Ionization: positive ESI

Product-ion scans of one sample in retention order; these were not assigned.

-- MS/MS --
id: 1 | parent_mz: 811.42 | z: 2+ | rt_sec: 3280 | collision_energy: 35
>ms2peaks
1222.51 [5.9]
1221.51 [4.5]
1165.54 [14.1]
1164.51 [13.7]
1066.49 [5.4]
1065.50 [6.7]
793.59 [7.0]
788.22 [20.6]
737.47 [24.3]
736.63 [100.0]
722.74 [10.8]
680.97 [9.5]
680.13 [47.5]
666.08 [11.7]

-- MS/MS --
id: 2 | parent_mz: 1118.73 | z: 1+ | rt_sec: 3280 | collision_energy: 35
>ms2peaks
1091.82 [100.0]
1091.22 [45.9]
1089.46 [54.8]
1008.47 [70.4]
935.29 [24.6]
933.36 [33.6]
928.02 [66.5]
910.33 [70.9]
836.05 [47.5]
806.54 [47.4]
779.41 [39.1]
753.84 [32.8]
604.25 [28.3]
575.31 [35.4]

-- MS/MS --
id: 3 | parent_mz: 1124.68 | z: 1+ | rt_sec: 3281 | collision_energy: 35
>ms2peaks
1106.64 [22.8]
1105.61 [16.1]
1096.72 [3.3]
1095.65 [2.5]
1067.76 [2.1]
1066.61 [100.0]
1065.64 [69.2]
1062.66 [1.5]
1038.66 [4.2]
1037.72 [3.1]
995.60 [6.0]
994.54 [5.2]
898.64 [1.4]
863.57 [3.0]

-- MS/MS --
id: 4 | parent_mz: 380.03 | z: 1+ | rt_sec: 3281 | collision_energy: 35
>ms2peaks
311.95 [100.0]

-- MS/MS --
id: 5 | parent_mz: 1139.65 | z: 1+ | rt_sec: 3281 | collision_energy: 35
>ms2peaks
1122.61 [1.1]
1121.59 [42.7]
1111.66 [3.1]
1082.64 [1.8]
1081.55 [100.0]
1053.55 [3.5]
1010.59 [4.4]
914.55 [1.2]

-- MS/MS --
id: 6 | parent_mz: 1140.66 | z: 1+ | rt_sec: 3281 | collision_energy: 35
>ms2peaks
1122.61 [40.3]
1121.61 [36.5]
1112.67 [2.7]
1111.63 [2.7]
1082.59 [95.4]
1081.60 [100.0]
1054.72 [2.6]
1053.57 [2.6]
1011.54 [3.8]
1010.58 [4.2]
915.50 [1.7]
914.56 [2.0]

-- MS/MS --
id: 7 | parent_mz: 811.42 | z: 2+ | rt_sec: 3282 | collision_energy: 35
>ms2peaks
1222.51 [6.0]
1166.57 [6.1]
1165.52 [18.6]
1164.58 [12.5]
1066.48 [6.1]
793.55 [11.2]
789.05 [6.5]
788.24 [21.5]
737.46 [29.0]
736.74 [100.0]
722.77 [12.5]
681.12 [9.9]
680.23 [44.9]
666.22 [14.1]

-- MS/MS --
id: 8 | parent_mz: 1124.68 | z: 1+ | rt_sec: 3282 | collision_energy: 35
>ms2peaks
1106.70 [26.0]
1105.65 [13.6]
1096.70 [3.4]
1095.66 [2.2]
1067.64 [2.0]
1066.65 [100.0]
1065.70 [62.4]
1062.72 [1.3]
1038.79 [3.0]
1037.80 [2.8]
995.57 [6.5]
994.49 [4.7]
864.59 [2.1]
863.57 [2.6]

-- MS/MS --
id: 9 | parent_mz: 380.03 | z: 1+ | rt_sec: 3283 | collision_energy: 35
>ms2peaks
311.95 [100.0]

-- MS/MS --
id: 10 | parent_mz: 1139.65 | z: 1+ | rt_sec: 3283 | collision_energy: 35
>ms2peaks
1121.57 [35.9]
1111.53 [2.6]
1082.62 [1.7]
1081.60 [100.0]
1053.60 [3.1]
1010.57 [3.6]
914.56 [1.2]

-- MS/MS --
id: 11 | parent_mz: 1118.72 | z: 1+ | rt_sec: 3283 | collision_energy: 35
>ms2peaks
1091.67 [100.0]
1090.99 [43.6]
1089.58 [98.6]
1076.08 [36.5]
1008.55 [52.7]
962.89 [58.2]
961.49 [74.2]
915.88 [44.8]
910.85 [34.0]
880.55 [32.8]
828.85 [54.0]
781.49 [50.0]
764.29 [37.8]
523.41 [40.9]

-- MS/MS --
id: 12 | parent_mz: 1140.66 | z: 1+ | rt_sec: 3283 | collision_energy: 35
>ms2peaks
1122.63 [40.1]
1121.66 [31.4]
1121.05 [1.7]
1112.57 [2.4]
1111.59 [2.6]
1082.60 [100.0]
1081.61 [94.0]
1054.59 [2.5]
1053.59 [2.4]
1011.60 [4.6]
1010.57 [4.0]
915.47 [1.4]
914.51 [2.1]
879.56 [1.4]

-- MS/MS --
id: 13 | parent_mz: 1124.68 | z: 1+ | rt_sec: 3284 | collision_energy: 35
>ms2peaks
1106.66 [25.2]
1105.65 [18.8]
1096.72 [3.4]
1095.67 [3.2]
1066.59 [100.0]
1065.64 [78.8]
1061.70 [1.5]
1038.64 [3.3]
1037.62 [2.9]
995.64 [6.8]
994.61 [5.7]
898.65 [1.8]
864.45 [1.6]
863.47 [1.9]

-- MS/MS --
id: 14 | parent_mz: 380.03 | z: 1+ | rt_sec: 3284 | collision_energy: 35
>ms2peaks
311.95 [100.0]

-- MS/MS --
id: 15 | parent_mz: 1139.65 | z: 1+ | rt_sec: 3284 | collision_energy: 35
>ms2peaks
1121.61 [43.1]
1111.57 [2.5]
1082.62 [1.8]
1081.53 [100.0]
1053.59 [3.5]
1010.69 [3.7]
914.55 [1.5]

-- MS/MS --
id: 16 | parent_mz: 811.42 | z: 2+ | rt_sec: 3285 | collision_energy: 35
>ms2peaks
1221.55 [6.3]
1165.61 [13.3]
1164.55 [10.9]
1066.54 [6.9]
1065.51 [7.6]
793.57 [8.0]
788.98 [5.9]
788.22 [21.3]
737.42 [20.5]
736.65 [100.0]
722.76 [13.9]
680.49 [32.6]
679.87 [22.5]
666.11 [12.5]

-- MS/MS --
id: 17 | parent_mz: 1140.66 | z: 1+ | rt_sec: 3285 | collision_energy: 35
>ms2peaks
1122.61 [36.2]
1121.62 [35.4]
1112.61 [2.4]
1111.57 [3.3]
1083.55 [1.0]
1082.64 [79.3]
1081.61 [100.0]
1054.62 [3.2]
1053.58 [2.3]
1011.52 [3.6]
1010.54 [4.1]
914.59 [1.6]

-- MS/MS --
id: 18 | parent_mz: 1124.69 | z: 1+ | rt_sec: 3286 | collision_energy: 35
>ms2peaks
1106.62 [27.5]
1105.67 [17.6]
1096.62 [3.8]
1095.48 [2.3]
1067.61 [1.5]
1066.63 [100.0]
1065.70 [75.8]
1062.76 [1.6]
1038.71 [3.5]
1037.55 [3.0]
995.63 [7.0]
994.51 [6.4]
899.71 [1.7]
864.63 [2.6]

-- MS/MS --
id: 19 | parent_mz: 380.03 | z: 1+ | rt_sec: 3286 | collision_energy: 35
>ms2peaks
311.99 [100.0]

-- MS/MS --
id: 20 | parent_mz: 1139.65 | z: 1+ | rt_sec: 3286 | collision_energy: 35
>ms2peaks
1121.60 [37.4]
1111.63 [2.8]
1082.46 [1.8]
1081.56 [100.0]
1053.54 [2.9]
1010.75 [2.2]
1010.12 [1.7]
914.59 [1.6]
879.56 [1.1]

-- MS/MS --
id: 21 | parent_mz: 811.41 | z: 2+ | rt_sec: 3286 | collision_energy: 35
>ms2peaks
1221.61 [7.5]
1165.59 [13.5]
1164.57 [14.8]
1065.53 [6.8]
793.57 [9.8]
788.18 [19.3]
737.47 [23.1]
736.63 [100.0]
727.71 [6.8]
722.76 [12.1]
680.95 [10.1]
680.13 [45.2]
666.55 [10.9]
665.80 [7.0]

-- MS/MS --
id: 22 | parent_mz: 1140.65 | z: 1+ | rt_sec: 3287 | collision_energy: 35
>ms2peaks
1122.64 [39.4]
1121.62 [27.8]
1112.70 [2.7]
1111.63 [1.9]
1083.68 [1.6]
1082.61 [100.0]
1081.62 [75.5]
1054.65 [2.8]
1053.65 [1.9]
1011.55 [4.2]
1010.57 [3.6]
914.53 [1.2]

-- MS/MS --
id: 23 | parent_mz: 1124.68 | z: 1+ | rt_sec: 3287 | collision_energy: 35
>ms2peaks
1106.67 [21.6]
1105.66 [21.8]
1096.69 [2.6]
1095.64 [3.6]
1066.63 [85.4]
1065.65 [100.0]
1038.67 [3.4]
1037.63 [3.0]
995.68 [5.5]
994.58 [8.3]
899.57 [1.8]
898.52 [1.6]
864.60 [2.0]
863.48 [2.4]

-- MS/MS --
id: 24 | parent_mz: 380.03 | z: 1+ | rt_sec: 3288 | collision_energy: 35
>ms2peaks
311.96 [100.0]

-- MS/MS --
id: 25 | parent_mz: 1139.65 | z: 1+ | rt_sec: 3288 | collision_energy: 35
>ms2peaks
1122.50 [1.2]
1121.60 [37.9]
1111.71 [2.2]
1082.54 [1.4]
1081.55 [100.0]
1053.73 [3.0]
1010.62 [4.9]
914.42 [1.6]

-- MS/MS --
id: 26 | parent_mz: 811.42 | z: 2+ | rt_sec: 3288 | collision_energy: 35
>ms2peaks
1222.55 [5.2]
1221.49 [5.7]
1165.52 [11.8]
1164.51 [12.8]
1065.50 [7.4]
793.59 [7.1]
788.22 [19.0]
737.51 [13.3]
736.65 [100.0]
722.71 [12.0]
680.97 [10.7]
680.08 [46.5]
666.58 [9.3]
665.86 [5.8]

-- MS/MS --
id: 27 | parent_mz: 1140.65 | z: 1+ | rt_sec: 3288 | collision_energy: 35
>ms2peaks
1122.58 [42.7]
1121.57 [16.1]
1112.66 [1.7]
1082.62 [100.0]
1081.72 [54.4]
1054.55 [3.3]
1053.75 [2.3]
1011.53 [3.5]
1010.66 [2.5]
915.53 [2.1]
880.51 [1.3]

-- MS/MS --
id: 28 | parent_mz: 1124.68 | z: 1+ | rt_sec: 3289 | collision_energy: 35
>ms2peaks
1106.68 [22.4]
1105.80 [14.3]
1096.83 [3.4]
1095.58 [1.9]
1067.71 [2.1]
1066.63 [100.0]
1065.59 [51.1]
1062.75 [1.6]
1038.66 [4.8]
1037.59 [2.3]
995.67 [7.3]
994.64 [3.9]
864.57 [1.9]
863.50 [2.2]

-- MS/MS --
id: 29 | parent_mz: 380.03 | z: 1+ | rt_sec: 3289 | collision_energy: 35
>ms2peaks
311.96 [100.0]

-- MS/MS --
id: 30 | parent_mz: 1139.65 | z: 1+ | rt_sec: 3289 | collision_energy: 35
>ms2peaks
1121.59 [41.8]
1111.69 [3.1]
1082.64 [1.7]
1081.58 [100.0]
1053.59 [3.2]
1010.59 [4.3]
914.59 [1.4]
879.51 [1.0]

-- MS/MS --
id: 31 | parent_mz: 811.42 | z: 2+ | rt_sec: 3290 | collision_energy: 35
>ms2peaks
1222.62 [7.6]
1221.65 [9.0]
1165.58 [17.0]
1164.47 [18.7]
1066.42 [7.8]
1065.44 [8.3]
793.20 [8.3]
788.17 [26.2]
737.01 [100.0]
736.34 [70.9]
722.63 [16.2]
681.00 [11.7]
680.11 [67.4]
666.12 [18.8]

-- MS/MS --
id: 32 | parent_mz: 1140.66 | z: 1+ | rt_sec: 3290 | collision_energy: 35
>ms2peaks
1122.59 [38.8]
1121.63 [21.3]
1112.52 [2.9]
1111.56 [1.8]
1082.61 [100.0]
1081.60 [58.8]
1054.60 [3.7]
1053.78 [1.5]
1011.62 [4.4]
1010.59 [4.1]
915.54 [1.2]
880.52 [1.0]

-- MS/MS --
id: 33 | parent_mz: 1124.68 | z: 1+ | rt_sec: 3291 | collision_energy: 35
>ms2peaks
1106.64 [22.4]
1105.69 [13.1]
1096.61 [3.8]
1095.65 [1.8]
1066.64 [100.0]
1065.64 [57.5]
1038.66 [3.6]
1037.74 [2.4]
995.70 [6.3]
994.58 [4.4]
949.72 [1.3]
899.64 [2.1]
864.62 [2.0]
863.58 [1.6]

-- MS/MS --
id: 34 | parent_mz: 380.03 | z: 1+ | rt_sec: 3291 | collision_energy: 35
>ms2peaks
311.97 [100.0]

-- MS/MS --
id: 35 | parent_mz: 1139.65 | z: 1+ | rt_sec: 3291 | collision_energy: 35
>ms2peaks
1121.62 [36.3]
1120.97 [2.9]
1111.57 [2.8]
1082.65 [1.6]
1081.58 [100.0]
1080.51 [3.9]
1077.61 [1.1]
1053.61 [2.2]
1010.58 [3.6]
914.54 [1.4]
879.33 [1.3]

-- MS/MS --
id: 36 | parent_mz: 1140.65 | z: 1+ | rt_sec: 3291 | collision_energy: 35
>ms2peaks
1123.81 [1.2]
1122.65 [37.1]
1121.68 [23.3]
1112.72 [2.1]
1111.55 [2.4]
1083.60 [1.7]
1082.62 [100.0]
1081.64 [69.6]
1054.81 [2.9]
1053.55 [1.6]
1011.54 [3.7]
1010.51 [2.1]
915.63 [1.4]

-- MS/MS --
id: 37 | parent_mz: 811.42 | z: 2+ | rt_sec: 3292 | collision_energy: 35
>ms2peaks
1222.56 [6.6]
1166.55 [5.2]
1165.57 [10.1]
1164.62 [8.0]
1066.47 [6.0]
793.48 [5.8]
789.11 [5.8]
788.27 [12.2]
737.97 [3.8]
736.86 [100.0]
722.72 [6.7]
681.00 [8.9]
680.21 [39.9]
666.50 [9.4]

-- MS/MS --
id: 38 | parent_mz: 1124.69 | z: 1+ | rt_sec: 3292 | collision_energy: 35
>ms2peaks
1106.63 [25.5]
1105.62 [11.3]
1096.56 [2.9]
1067.46 [2.1]
1066.60 [100.0]
1065.63 [47.6]
1062.66 [1.8]
1038.70 [4.1]
1037.59 [2.1]
995.62 [7.2]
994.61 [3.8]
899.55 [1.3]
864.50 [1.6]
863.44 [1.7]

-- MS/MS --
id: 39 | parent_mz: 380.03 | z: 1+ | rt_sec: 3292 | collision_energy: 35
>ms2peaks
311.87 [100.0]

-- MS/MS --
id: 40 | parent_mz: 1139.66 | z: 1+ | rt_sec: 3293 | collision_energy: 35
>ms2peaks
1121.61 [35.0]
1111.71 [3.4]
1082.74 [1.6]
1081.57 [100.0]
1053.64 [2.8]
1010.63 [4.1]
914.57 [1.3]

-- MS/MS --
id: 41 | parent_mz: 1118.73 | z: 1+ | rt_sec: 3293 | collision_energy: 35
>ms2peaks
1101.54 [96.0]
1089.60 [48.6]
1075.66 [77.8]
1008.17 [73.9]
1005.79 [77.3]
1003.87 [48.1]
915.14 [93.7]
877.60 [72.5]
873.67 [58.4]
781.37 [54.1]
668.55 [92.7]
600.66 [100.0]
598.22 [51.5]
570.68 [58.2]

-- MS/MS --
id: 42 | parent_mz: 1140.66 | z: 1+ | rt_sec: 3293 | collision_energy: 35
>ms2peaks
1122.62 [39.5]
1121.65 [28.2]
1112.76 [3.1]
1111.66 [2.6]
1083.71 [1.0]
1082.63 [100.0]
1081.65 [93.0]
1078.61 [1.2]
1054.64 [3.1]
1053.64 [2.3]
1011.57 [4.3]
1010.55 [3.7]
914.48 [1.5]
879.24 [1.2]

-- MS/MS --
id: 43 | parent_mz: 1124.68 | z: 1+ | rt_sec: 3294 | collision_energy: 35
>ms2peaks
1106.66 [22.1]
1105.66 [21.8]
1096.76 [2.7]
1095.75 [4.0]
1066.63 [92.1]
1065.68 [100.0]
1038.75 [3.6]
1037.68 [3.4]
995.58 [6.3]
994.54 [7.5]
948.65 [1.9]
898.54 [1.9]
864.63 [1.6]
863.48 [2.2]

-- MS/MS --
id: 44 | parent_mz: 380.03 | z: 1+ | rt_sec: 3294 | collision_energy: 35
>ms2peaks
311.94 [100.0]

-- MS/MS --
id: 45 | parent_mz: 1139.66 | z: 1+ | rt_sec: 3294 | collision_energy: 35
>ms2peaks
1121.57 [39.3]
1111.78 [2.4]
1082.56 [2.0]
1081.57 [100.0]
1053.64 [3.3]
1010.59 [3.5]
879.58 [1.1]

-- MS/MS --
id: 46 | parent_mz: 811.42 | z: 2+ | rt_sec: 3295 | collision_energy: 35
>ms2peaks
1222.64 [6.8]
1165.63 [18.5]
1164.62 [10.0]
1066.55 [6.8]
995.50 [4.9]
802.13 [7.8]
793.87 [5.8]
788.59 [18.1]
737.55 [23.6]
736.78 [100.0]
722.86 [14.3]
681.16 [9.7]
680.30 [46.7]
666.41 [11.5]

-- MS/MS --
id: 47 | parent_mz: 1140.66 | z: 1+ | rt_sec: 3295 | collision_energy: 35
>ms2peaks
1122.62 [36.6]
1121.58 [32.4]
1112.57 [2.8]
1111.57 [2.5]
1082.59 [100.0]
1081.57 [83.1]
1054.69 [2.6]
1053.56 [2.8]
1011.59 [2.7]
1010.60 [3.1]
915.62 [1.1]
914.53 [1.4]
879.52 [1.2]

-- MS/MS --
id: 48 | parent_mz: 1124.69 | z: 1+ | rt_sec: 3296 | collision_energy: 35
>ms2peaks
1106.74 [27.8]
1105.66 [17.6]
1096.78 [3.8]
1095.67 [3.9]
1066.62 [100.0]
1065.62 [77.6]
1062.70 [1.6]
1038.64 [3.7]
1037.64 [2.6]
995.62 [7.2]
994.68 [6.7]
899.63 [1.4]
864.52 [1.8]
863.45 [2.0]

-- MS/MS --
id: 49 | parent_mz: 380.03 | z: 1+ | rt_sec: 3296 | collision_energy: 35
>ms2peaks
311.95 [100.0]

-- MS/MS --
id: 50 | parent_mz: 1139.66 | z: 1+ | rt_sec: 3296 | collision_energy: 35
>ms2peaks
1121.61 [39.2]
1111.58 [2.6]
1082.64 [1.4]
1081.58 [100.0]
1053.59 [2.8]
1010.60 [4.2]
914.59 [1.3]
879.51 [1.0]

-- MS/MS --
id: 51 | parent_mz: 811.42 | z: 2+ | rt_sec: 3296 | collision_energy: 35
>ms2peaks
1221.64 [5.7]
1165.60 [12.1]
1164.62 [14.3]
1065.54 [6.3]
801.64 [7.0]
793.19 [5.7]
788.64 [12.4]
787.85 [8.6]
737.46 [22.2]
736.64 [100.0]
722.73 [11.3]
680.98 [13.0]
680.14 [49.6]
666.11 [11.6]

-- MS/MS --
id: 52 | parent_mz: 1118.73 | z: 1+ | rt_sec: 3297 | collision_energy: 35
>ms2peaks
1091.57 [100.0]
1090.90 [70.3]
1090.00 [30.7]
1075.43 [18.3]
1008.38 [35.0]
1005.71 [21.1]
962.82 [52.9]
948.11 [31.8]
877.40 [39.5]
774.28 [25.0]
763.50 [35.7]
457.18 [18.7]
408.23 [18.0]
344.00 [20.5]

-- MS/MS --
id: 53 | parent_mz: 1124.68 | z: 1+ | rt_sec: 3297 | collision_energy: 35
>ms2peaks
1106.67 [27.1]
1105.66 [20.7]
1096.72 [3.8]
1095.62 [3.5]
1067.64 [2.6]
1066.62 [100.0]
1065.62 [86.4]
1062.77 [2.5]
1038.65 [3.7]
1037.65 [3.6]
995.60 [8.3]
994.62 [5.8]
864.50 [2.0]
863.49 [1.9]

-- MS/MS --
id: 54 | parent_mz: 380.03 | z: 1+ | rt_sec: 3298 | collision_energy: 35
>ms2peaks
311.96 [100.0]

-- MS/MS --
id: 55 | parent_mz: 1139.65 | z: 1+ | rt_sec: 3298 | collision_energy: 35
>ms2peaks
1122.66 [1.0]
1121.56 [39.2]
1111.72 [2.9]
1082.53 [1.8]
1081.54 [100.0]
1053.53 [2.9]
1010.58 [3.4]
914.68 [1.4]

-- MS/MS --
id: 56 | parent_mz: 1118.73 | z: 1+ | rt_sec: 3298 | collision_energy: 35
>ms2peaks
1101.54 [21.0]
1091.59 [100.0]
1075.72 [43.6]
1061.99 [24.2]
1021.34 [26.2]
1008.64 [94.9]
1005.86 [17.0]
914.68 [18.5]
895.64 [22.8]
877.29 [55.3]
859.95 [18.7]
766.19 [23.4]
764.99 [38.2]
732.86 [18.6]

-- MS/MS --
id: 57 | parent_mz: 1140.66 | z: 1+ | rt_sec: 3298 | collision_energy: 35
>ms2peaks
1122.62 [43.4]
1121.63 [20.2]
1112.75 [2.6]
1111.71 [1.9]
1082.63 [100.0]
1081.62 [57.1]
1054.61 [3.1]
1053.60 [1.4]
1011.59 [3.3]
1010.57 [2.7]

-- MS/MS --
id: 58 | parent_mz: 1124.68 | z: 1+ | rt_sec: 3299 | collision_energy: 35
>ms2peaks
1106.75 [24.9]
1105.65 [22.5]
1096.68 [3.6]
1095.56 [3.1]
1066.61 [96.3]
1065.62 [100.0]
1038.77 [3.2]
1037.71 [3.2]
995.66 [7.5]
994.54 [8.5]
899.57 [1.6]
898.60 [1.6]
864.60 [1.8]
863.56 [2.7]

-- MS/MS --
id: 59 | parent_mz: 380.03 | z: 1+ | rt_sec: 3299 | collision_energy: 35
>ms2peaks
311.90 [100.0]

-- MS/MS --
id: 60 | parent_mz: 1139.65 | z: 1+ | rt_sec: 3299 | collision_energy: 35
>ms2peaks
1121.56 [39.4]
1111.70 [2.3]
1082.57 [1.2]
1081.59 [100.0]
1077.61 [1.1]
1053.54 [3.2]
1010.55 [4.0]
914.41 [1.3]

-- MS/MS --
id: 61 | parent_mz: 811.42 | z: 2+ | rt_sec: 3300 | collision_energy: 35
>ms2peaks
1165.53 [21.5]
1164.54 [12.1]
1066.52 [7.0]
793.53 [13.1]
789.03 [6.8]
788.29 [19.0]
738.01 [8.9]
737.12 [100.0]
736.50 [50.0]
728.02 [9.9]
722.77 [12.0]
680.99 [19.7]
680.21 [56.6]
666.49 [11.0]

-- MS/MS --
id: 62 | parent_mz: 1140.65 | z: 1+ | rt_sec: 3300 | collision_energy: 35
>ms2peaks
1122.61 [36.5]
1121.61 [36.3]
1112.63 [3.0]
1111.59 [2.3]
1082.59 [90.5]
1081.58 [100.0]
1054.65 [2.6]
1053.62 [3.4]
1011.54 [3.8]
1010.63 [4.1]
915.24 [1.5]
879.45 [1.0]

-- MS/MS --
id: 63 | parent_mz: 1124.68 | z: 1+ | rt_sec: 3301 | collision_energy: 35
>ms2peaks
1106.65 [24.9]
1105.60 [14.5]
1096.66 [4.1]
1095.53 [1.5]
1067.73 [1.5]
1066.62 [100.0]
1065.65 [63.0]
1038.68 [4.8]
1037.62 [2.5]
995.63 [6.7]
994.57 [5.5]
899.64 [1.8]
864.50 [2.0]
863.46 [1.6]

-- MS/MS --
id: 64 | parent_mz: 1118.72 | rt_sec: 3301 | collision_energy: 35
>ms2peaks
1103.14 [25.8]
1100.96 [46.9]
1082.36 [84.4]
1081.76 [56.3]
908.44 [100.0]
662.46 [59.9]
500.35 [42.6]
374.07 [18.7]

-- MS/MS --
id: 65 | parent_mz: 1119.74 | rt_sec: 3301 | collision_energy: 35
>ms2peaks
1093.35 [99.2]
1008.96 [100.0]
910.57 [31.7]
862.82 [18.6]
859.17 [53.7]
790.33 [42.8]

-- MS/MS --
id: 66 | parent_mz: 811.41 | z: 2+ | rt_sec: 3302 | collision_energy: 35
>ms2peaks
1221.57 [6.8]
1165.61 [12.1]
1164.59 [12.1]
1065.46 [7.3]
794.01 [6.0]
793.21 [6.2]
788.56 [13.4]
787.84 [6.5]
737.48 [23.8]
736.63 [100.0]
723.04 [9.8]
680.54 [33.0]
679.82 [22.8]
666.22 [12.6]

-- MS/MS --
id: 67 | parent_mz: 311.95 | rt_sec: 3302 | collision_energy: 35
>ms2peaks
283.99 [100.0]
283.05 [18.3]
269.97 [40.6]
269.10 [5.6]
249.11 [3.7]
248.08 [32.8]
247.12 [18.9]
246.00 [66.9]
211.03 [6.6]
210.08 [6.8]
209.08 [4.4]
206.03 [10.2]
204.06 [22.5]
177.15 [7.3]

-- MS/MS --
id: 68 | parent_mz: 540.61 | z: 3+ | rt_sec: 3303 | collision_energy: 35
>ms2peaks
1221.45 [3.5]
1033.55 [4.5]
873.42 [6.5]
809.22 [7.0]
801.30 [7.1]
737.76 [19.7]
736.72 [100.0]
497.32 [14.5]
491.43 [14.2]
463.25 [4.9]
452.61 [1.7]
395.76 [6.1]
308.39 [13.5]
262.15 [3.6]

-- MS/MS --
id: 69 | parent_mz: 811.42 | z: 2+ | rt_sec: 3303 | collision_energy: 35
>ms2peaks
1222.58 [8.7]
1165.62 [17.5]
1164.57 [12.8]
1066.54 [6.9]
794.15 [7.2]
793.28 [7.0]
788.52 [22.1]
737.01 [100.0]
736.35 [35.5]
723.54 [7.0]
722.80 [10.4]
680.49 [56.8]
679.76 [18.7]
666.16 [14.7]

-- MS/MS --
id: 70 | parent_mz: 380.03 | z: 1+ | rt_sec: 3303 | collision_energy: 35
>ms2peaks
311.97 [100.0]

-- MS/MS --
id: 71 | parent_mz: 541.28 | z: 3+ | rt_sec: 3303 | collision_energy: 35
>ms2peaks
808.29 [1.7]
737.37 [16.8]
736.68 [100.0]
680.55 [2.9]
679.81 [2.6]
626.23 [1.7]
583.16 [1.2]
525.82 [6.1]
520.00 [1.1]
509.95 [8.6]
497.91 [3.8]
491.61 [15.6]
456.22 [1.2]
404.93 [1.1]

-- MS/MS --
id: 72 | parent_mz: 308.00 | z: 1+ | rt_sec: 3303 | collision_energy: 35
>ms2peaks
280.02 [100.0]
265.93 [47.6]
245.11 [13.5]
243.99 [93.4]
238.06 [2.0]
223.09 [2.2]
216.16 [2.0]
209.19 [9.6]
208.14 [8.2]
202.07 [31.5]
180.12 [3.0]
175.01 [8.7]

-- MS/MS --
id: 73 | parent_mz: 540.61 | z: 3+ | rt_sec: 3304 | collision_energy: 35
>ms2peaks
1137.46 [2.7]
866.89 [3.7]
736.86 [100.0]
666.58 [15.8]
535.63 [6.0]
523.01 [2.9]
513.60 [8.3]
510.03 [2.9]
498.74 [2.7]
474.62 [5.8]
464.31 [6.2]
453.53 [4.7]
449.52 [3.8]
236.99 [3.3]

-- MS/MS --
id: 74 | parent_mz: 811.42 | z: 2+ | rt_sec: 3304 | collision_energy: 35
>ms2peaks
1222.59 [9.1]
1165.55 [21.3]
1164.49 [9.3]
1066.51 [6.9]
793.66 [13.1]
789.22 [8.6]
788.32 [18.6]
737.47 [35.6]
736.71 [100.0]
723.63 [8.0]
722.81 [13.6]
680.95 [19.9]
680.15 [54.4]
666.45 [15.2]

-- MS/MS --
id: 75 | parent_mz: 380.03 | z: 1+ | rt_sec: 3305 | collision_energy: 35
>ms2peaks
311.96 [100.0]

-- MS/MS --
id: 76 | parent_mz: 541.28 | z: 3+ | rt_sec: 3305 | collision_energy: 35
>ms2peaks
808.54 [1.5]
736.84 [100.0]
728.38 [1.5]
680.52 [3.5]
679.80 [1.6]
627.39 [1.2]
626.38 [1.5]
582.63 [1.5]
525.82 [5.9]
509.68 [4.7]
498.00 [3.7]
491.47 [10.9]
482.15 [1.3]
453.92 [1.2]

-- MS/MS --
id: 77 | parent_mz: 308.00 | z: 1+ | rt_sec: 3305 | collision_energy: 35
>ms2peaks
280.03 [100.0]
265.97 [51.6]
245.14 [12.4]
244.05 [89.7]
240.05 [1.0]
237.99 [2.6]
223.11 [2.3]
216.02 [2.1]
209.17 [8.6]
208.03 [6.3]
202.09 [27.4]
180.10 [3.3]
175.08 [8.7]

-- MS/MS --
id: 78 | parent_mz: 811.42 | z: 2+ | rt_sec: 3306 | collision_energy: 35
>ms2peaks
1222.60 [10.0]
1221.60 [10.0]
1165.62 [19.8]
1164.60 [26.7]
1065.49 [12.9]
793.64 [14.9]
788.60 [23.9]
787.85 [19.8]
737.07 [100.0]
736.40 [99.9]
722.66 [19.0]
680.49 [59.7]
679.84 [43.2]
666.19 [22.4]

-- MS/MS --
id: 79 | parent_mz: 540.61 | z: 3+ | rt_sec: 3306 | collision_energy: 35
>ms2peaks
1204.87 [11.1]
808.47 [2.6]
736.57 [100.0]
697.13 [1.9]
509.78 [12.5]
491.25 [29.1]
461.99 [2.8]
453.73 [2.0]
419.00 [5.3]
412.21 [1.3]
308.16 [13.6]
169.25 [3.8]
167.37 [4.7]

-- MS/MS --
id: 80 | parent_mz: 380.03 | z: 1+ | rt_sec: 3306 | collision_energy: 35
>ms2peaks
311.96 [100.0]

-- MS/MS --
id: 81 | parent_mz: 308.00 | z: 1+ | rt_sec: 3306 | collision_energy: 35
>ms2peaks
280.08 [100.0]
266.00 [53.0]
245.05 [13.6]
244.03 [89.6]
238.03 [2.7]
223.01 [2.1]
216.17 [2.9]
209.08 [7.4]
208.10 [7.2]
201.98 [30.4]
180.12 [2.9]
174.98 [8.8]

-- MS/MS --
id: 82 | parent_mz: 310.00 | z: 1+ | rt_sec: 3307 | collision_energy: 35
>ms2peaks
281.98 [100.0]
267.93 [51.5]
247.12 [6.5]
246.06 [57.2]
245.23 [7.9]
244.01 [32.3]
211.16 [3.3]
210.17 [3.4]
209.08 [5.0]
208.09 [4.2]
203.95 [18.6]
202.02 [7.6]
177.00 [5.0]
175.04 [3.2]

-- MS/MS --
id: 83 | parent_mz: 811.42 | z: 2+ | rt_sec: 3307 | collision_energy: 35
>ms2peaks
1222.58 [4.9]
1165.56 [12.8]
1164.58 [10.5]
1065.42 [5.5]
794.12 [5.2]
793.17 [7.6]
788.92 [7.1]
788.11 [20.2]
737.55 [27.9]
736.63 [100.0]
722.67 [8.3]
680.55 [35.7]
679.82 [23.2]
666.14 [9.7]

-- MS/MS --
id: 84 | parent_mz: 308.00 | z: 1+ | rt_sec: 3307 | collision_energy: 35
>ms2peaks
280.01 [100.0]
265.92 [58.3]
244.98 [12.1]
243.97 [87.0]
238.04 [3.2]
222.97 [3.2]
216.00 [2.2]
209.13 [8.1]
208.08 [6.6]
202.02 [27.6]
180.14 [1.8]
175.03 [9.9]
106.01 [1.0]

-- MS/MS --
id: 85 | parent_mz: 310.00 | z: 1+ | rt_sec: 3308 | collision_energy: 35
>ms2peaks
281.95 [100.0]
267.87 [54.2]
247.15 [7.2]
246.12 [56.0]
245.27 [10.6]
244.07 [26.8]
240.07 [2.5]
211.15 [2.7]
210.11 [2.7]
209.06 [6.7]
208.03 [4.6]
203.98 [19.3]
202.02 [8.4]
177.01 [5.2]

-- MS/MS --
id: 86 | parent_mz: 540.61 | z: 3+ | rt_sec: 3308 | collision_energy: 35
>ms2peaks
1059.73 [1.8]
967.37 [5.8]
801.16 [6.6]
736.57 [100.0]
643.88 [8.4]
525.42 [8.1]
496.03 [5.6]
491.09 [4.4]
489.21 [24.1]
472.86 [7.3]
441.18 [2.7]
405.92 [2.1]
298.16 [5.4]
205.27 [2.4]

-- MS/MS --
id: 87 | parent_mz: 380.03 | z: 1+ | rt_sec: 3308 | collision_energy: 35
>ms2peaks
311.91 [100.0]

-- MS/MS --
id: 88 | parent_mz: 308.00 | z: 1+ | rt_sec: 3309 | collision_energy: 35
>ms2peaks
279.99 [100.0]
265.94 [54.2]
245.15 [11.1]
244.02 [93.7]
238.05 [3.5]
223.03 [2.0]
216.18 [1.9]
209.17 [9.1]
208.13 [6.2]
201.97 [28.0]
180.04 [3.4]
175.02 [9.3]
106.04 [1.2]

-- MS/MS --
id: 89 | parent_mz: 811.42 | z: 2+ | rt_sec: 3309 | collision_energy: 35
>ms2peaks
1222.54 [8.7]
1165.62 [21.8]
1164.61 [17.3]
1066.56 [8.9]
794.16 [9.2]
793.28 [9.3]
788.57 [30.4]
787.94 [12.3]
737.12 [100.0]
736.43 [73.7]
722.74 [20.7]
680.93 [20.3]
680.18 [82.3]
666.44 [19.7]

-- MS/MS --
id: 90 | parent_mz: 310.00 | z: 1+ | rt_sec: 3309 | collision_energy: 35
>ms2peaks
282.08 [100.0]
268.02 [49.9]
247.15 [7.8]
246.03 [51.3]
245.12 [4.8]
244.01 [28.2]
225.03 [2.6]
211.06 [3.2]
209.14 [6.6]
208.23 [5.6]
203.99 [14.7]
202.11 [8.0]
179.98 [2.9]
176.90 [5.1]

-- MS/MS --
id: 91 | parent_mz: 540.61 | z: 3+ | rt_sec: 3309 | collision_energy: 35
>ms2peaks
1222.75 [17.0]
1136.49 [36.6]
736.58 [100.0]
680.88 [16.5]
679.95 [13.0]
664.16 [13.7]
522.90 [17.5]
512.63 [33.8]
491.42 [56.3]
441.37 [24.6]
440.55 [31.0]
413.12 [11.7]
368.18 [33.2]
255.76 [22.5]
